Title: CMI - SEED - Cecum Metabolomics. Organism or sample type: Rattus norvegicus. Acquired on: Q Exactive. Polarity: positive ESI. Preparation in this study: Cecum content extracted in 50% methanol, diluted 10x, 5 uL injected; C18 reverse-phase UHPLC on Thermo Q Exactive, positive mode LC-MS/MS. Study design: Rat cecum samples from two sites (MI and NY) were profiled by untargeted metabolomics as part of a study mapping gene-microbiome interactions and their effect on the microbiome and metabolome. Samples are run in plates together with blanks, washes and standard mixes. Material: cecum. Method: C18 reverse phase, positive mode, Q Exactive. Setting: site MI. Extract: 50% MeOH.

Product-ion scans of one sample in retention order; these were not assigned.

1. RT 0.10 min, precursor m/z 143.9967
83.9298[4.8]
84.9597[100.0]
97.0077[8.5]
102.9482[5.3]
102.9702[19.1]
120.0233[20.3]
120.9807[5.1]
121.9659[4.4]
122.0192[20.9]

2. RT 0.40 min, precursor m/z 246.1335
55.0547[6.8]
70.0654[13.9]
72.0810[13.8]
84.0808[22.3]
86.0965[40.8]
87.0315[12.1]
88.0395[6.0]
98.0964[7.2]
100.0758[9.6]
101.0596[14.8]
112.0757[5.7]
122.0599[5.4]
126.0547[5.3]
128.0704[5.2]
130.0860[14.9]
131.0576[20.3]
146.0711[29.5]
150.0913[16.3]
154.0501[5.6]
158.0925[4.6]
164.1070[6.9]
182.1176[28.5]
186.1118[4.9]
200.1279[100.0]
201.1312[6.9]
210.1115[13.2]
218.1390[7.9]
228.1223[54.7]
246.1316[51.9]

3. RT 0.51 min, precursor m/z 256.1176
55.0547[9.0]
70.0653[10.6]
72.0811[2.6]
81.0335[2.0]
82.0650[2.5]
83.0492[3.2]
84.0809[15.6]
85.0651[3.0]
86.0965[2.2]
95.0491[1.8]
96.0801[2.2]
98.0599[2.2]
98.0969[2.1]
101.0595[8.3]
107.1451[2.2]
110.0711[4.0]
112.0758[7.6]
114.0659[2.5]
126.0549[15.2]
130.0858[2.8]
138.0548[8.6]
140.0699[3.9]
148.1837[2.0]
155.0811[4.3]
191.9360[2.0]
192.1014[16.6]
197.1272[2.1]
210.1119[44.2]
238.0715[3.6]
238.1069[4.1]
239.1388[4.1]
256.1156[100.0]

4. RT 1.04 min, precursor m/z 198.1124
67.9013[5.9]
74.0965[13.7]
86.0969[6.0]
98.0602[8.0]
100.0758[7.9]
152.1068[13.7]
152.1180[7.9]
153.1387[7.7]
165.1682[9.4]
176.8902[7.4]
198.1105[100.0]

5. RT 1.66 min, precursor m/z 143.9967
84.9597[100.0]
97.0076[9.6]
102.9701[19.1]
117.0697[4.4]
120.0234[29.6]
120.9805[4.6]
122.0191[30.8]

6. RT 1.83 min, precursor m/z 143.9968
84.9598[100.0]
97.0073[8.8]
102.9702[18.1]
120.0235[30.8]
120.9808[7.6]
122.0191[30.0]

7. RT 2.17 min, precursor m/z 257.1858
56.0499[2.7]
79.8905[2.9]
130.9911[2.6]
140.0679[17.2]
257.1856[100.0]

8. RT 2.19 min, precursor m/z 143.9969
84.9598[100.0]
97.0074[11.9]
102.0129[5.4]
102.9702[22.2]
120.0235[34.3]
120.9808[6.1]
121.9665[4.7]
122.0191[41.2]

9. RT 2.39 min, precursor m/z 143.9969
84.9597[100.0]
97.0077[13.1]
102.9702[15.2]
120.0235[39.1]
120.9810[6.8]
121.9663[8.3]
122.0191[44.6]

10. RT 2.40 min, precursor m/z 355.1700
70.0655[10.2]
84.0809[12.5]
113.0993[5.5]
255.1120[12.9]
324.1473[11.1]
355.1654[100.0]

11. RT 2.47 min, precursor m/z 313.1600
52.9251[5.7]
68.8995[5.3]
70.0653[10.8]
73.9679[6.4]
81.8837[5.8]
84.0810[7.1]
86.0963[7.6]
145.8509[7.0]
150.9053[7.1]
166.2179[7.7]
171.1973[6.5]
295.1478[9.2]
313.1613[100.0]

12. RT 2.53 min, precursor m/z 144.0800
84.9597[100.0]
97.0081[9.9]
102.9701[15.3]
120.0234[12.2]
120.9810[6.6]
121.9659[14.6]
122.0191[84.2]
144.0805[76.7]

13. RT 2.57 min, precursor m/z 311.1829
84.0809[5.5]
84.9099[5.0]
86.0965[6.3]
96.0438[5.8]
133.8793[4.9]
293.1345[5.5]
293.1713[11.8]
303.2960[5.6]
311.1850[100.0]

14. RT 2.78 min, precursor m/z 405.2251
70.0654[7.4]
84.0808[8.0]
207.0042[7.0]
266.9344[8.9]
287.1388[6.8]
349.3022[8.3]
387.2106[10.1]
405.2282[100.0]

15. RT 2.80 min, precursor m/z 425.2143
67.0930[5.1]
70.0655[11.6]
72.0809[9.2]
84.0807[6.1]
86.0965[10.2]
92.9762[5.8]
201.0541[9.1]
425.2158[100.0]

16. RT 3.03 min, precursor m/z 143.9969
84.9598[100.0]
97.0076[14.6]
102.9704[14.2]
103.0543[7.1]
120.0236[42.2]
120.9802[5.1]
121.9660[13.0]
122.0192[59.5]

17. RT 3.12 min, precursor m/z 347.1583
51.0463[3.2]
95.0491[4.5]
110.0435[4.1]
136.0625[6.1]
136.1047[4.9]
163.9701[4.2]
177.0977[4.6]
204.0633[47.1]
214.9830[4.5]
224.9757[4.1]
273.3275[4.4]
311.1030[6.4]
329.1111[14.3]
347.1584[100.0]

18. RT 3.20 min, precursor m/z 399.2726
70.0654[10.0]
84.0809[5.9]
118.9826[7.4]
399.2732[100.0]

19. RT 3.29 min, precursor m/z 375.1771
51.0373[3.9]
67.0706[4.8]
86.0965[6.3]
162.9383[5.0]
171.9676[5.4]
177.0593[4.8]
331.1560[6.2]
375.1786[100.0]

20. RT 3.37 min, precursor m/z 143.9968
60.9581[7.3]
79.0180[7.7]
84.9597[100.0]
97.0076[16.2]
102.9701[14.1]
120.0235[52.1]
120.9811[6.0]
121.9662[19.3]
122.0192[64.3]

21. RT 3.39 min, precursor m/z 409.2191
104.8527[4.2]
133.9795[4.4]
305.9503[4.0]
325.0734[10.0]
343.0833[5.6]
369.0635[37.8]
369.9319[4.4]
387.0732[32.0]
409.2195[100.0]

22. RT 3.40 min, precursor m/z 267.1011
65.0100[3.5]
65.0256[3.4]
107.0488[5.1]
114.8610[4.2]
145.0642[4.4]
157.0608[8.0]
203.1416[4.5]
207.0807[6.4]
221.0951[36.6]
225.0909[32.0]
249.0903[39.7]
249.1484[5.1]
267.0997[100.0]

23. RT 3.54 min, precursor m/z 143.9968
84.9597[100.0]
97.0076[19.0]
102.9702[15.5]
120.0234[41.9]
121.9660[16.4]
122.0190[57.0]

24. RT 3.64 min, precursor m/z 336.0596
57.9829[12.8]
136.1519[19.4]
136.1628[17.1]
233.8515[17.1]
239.2635[16.7]
336.0628[100.0]

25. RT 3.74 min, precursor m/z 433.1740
308.3136[5.0]
433.1704[100.0]

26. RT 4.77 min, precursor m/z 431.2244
56.9040[6.1]
60.9239[6.3]
81.0698[6.9]
93.9153[6.3]
95.0854[12.5]
100.9362[7.0]
130.1488[6.7]
147.1170[13.4]
159.1166[12.9]
201.1631[7.3]
209.2462[6.3]
271.2091[6.6]
407.2122[14.4]
413.3055[23.9]
431.2248[100.0]

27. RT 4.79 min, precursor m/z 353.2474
81.0700[7.4]
93.0698[6.3]
95.0854[6.6]
105.0700[9.8]
107.0855[6.9]
109.1010[5.4]
119.0856[5.8]
121.1012[6.7]
123.0807[2.5]
131.0854[8.4]
133.1012[5.9]
135.1162[4.8]
143.0852[5.3]
145.1015[9.0]
147.1170[5.3]
157.1012[17.1]
159.1163[13.7]
169.1009[4.1]
171.1167[7.7]
173.1323[5.2]
175.1119[6.3]
183.1171[4.9]
185.1321[6.7]
197.1325[10.3]
199.1481[5.3]
209.1319[2.4]
211.1483[9.1]
225.1636[7.0]
239.1796[2.4]
252.1873[6.0]
253.1945[2.3]
293.2254[2.4]
307.2418[2.8]
317.2264[6.3]
335.2380[23.8]
353.2498[100.0]

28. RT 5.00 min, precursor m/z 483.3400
151.1326[17.9]
358.9175[19.3]
413.3029[100.0]
431.3144[29.5]

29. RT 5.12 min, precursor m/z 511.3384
58.9948[17.5]
78.9484[19.3]
148.8181[25.3]
222.7537[23.3]
241.1029[21.8]
411.1971[28.7]
429.2057[33.8]
447.2195[100.0]
467.3519[86.7]
479.3760[24.4]

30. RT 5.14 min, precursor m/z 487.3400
91.0031[5.0]
126.0046[4.5]
130.9554[4.6]
149.0964[5.3]
275.2413[4.5]
306.9707[5.9]
369.2272[5.4]
386.8686[5.0]
411.2007[35.0]
428.2070[6.0]
429.2076[51.6]
447.2193[81.8]
456.4855[5.4]
487.3401[100.0]

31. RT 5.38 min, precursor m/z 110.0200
67.0545[13.3]
72.9374[4.9]
77.9988[9.5]
87.0040[100.0]
96.0093[8.9]

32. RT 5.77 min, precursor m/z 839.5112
409.1838[19.4]
411.1983[100.0]
412.2012[16.1]
427.1932[7.2]
429.2083[84.1]
430.2142[6.5]
447.2176[6.8]

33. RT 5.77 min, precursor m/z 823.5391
212.8405[4.5]
287.6842[5.1]
413.2369[52.9]
414.2386[5.7]
431.2459[83.2]
432.2473[4.4]
449.2568[100.0]
450.2617[7.4]
467.2698[19.0]
540.8669[4.6]
612.8557[4.3]
769.8408[4.7]

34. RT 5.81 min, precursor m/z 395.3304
69.0701[7.7]
81.0700[30.3]
93.0699[21.2]
95.0854[59.5]
96.0444[31.0]
105.0702[15.0]
107.0853[37.1]
109.1012[36.3]
119.0856[71.4]
120.0896[5.3]
121.1013[36.6]
123.1171[9.4]
131.0855[5.4]
133.1011[23.5]
135.1168[11.5]
145.1009[46.6]
147.1169[34.7]
149.1327[37.1]
157.1010[7.9]
159.1167[46.2]
160.1208[5.2]
161.1325[29.1]
163.1481[8.4]
171.1173[7.2]
173.1321[64.4]
175.1479[29.0]
177.1639[29.4]
185.1324[10.7]
187.1481[100.0]
189.1638[26.5]
199.1478[20.8]
201.1636[33.6]
203.1793[8.0]
215.1781[5.9]
377.3170[8.6]
395.3359[89.0]

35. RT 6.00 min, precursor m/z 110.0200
67.0546[10.6]
77.9989[8.5]
87.0041[100.0]
96.0093[11.1]

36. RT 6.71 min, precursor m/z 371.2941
67.0546[11.0]
69.9259[7.8]
79.0544[7.2]
81.0701[77.9]
83.0855[8.7]
93.0701[12.5]
95.0855[55.0]
105.0694[10.0]
107.0853[15.0]
109.1007[25.6]
111.0811[8.1]
115.0756[14.3]
119.0857[11.7]
121.1010[15.6]
123.1167[9.2]
133.1012[13.6]
135.1166[37.4]
145.1015[10.0]
147.1168[32.2]
149.1326[29.5]
159.1168[11.8]
161.1317[8.5]
163.1112[7.8]
173.1331[11.3]
175.1474[12.8]
183.1169[8.8]
203.1793[9.9]
215.1789[15.7]
235.1696[15.3]
261.1862[9.9]
263.0927[7.9]
289.2155[13.2]
371.2980[100.0]

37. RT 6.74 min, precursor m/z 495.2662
104.1068[6.3]
197.9742[5.2]
327.8828[6.0]
411.1949[9.0]
413.2154[37.3]
431.2244[100.0]
432.2297[19.5]
449.2340[74.3]
450.2389[7.5]
455.3101[8.1]
467.2466[10.2]
467.4448[5.5]

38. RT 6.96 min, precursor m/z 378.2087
333.1514[5.5]
335.1666[38.4]
336.1704[5.0]
337.1818[100.0]
338.1837[13.8]
355.1928[55.1]
378.2072[5.0]

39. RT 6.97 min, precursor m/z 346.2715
68.0986[4.5]
69.9674[4.2]
73.9411[4.8]
242.0666[6.0]
334.3063[5.2]
346.2747[100.0]

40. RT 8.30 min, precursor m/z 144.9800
62.9294[19.9]
103.9554[14.0]
121.9660[100.0]
144.9820[4.3]
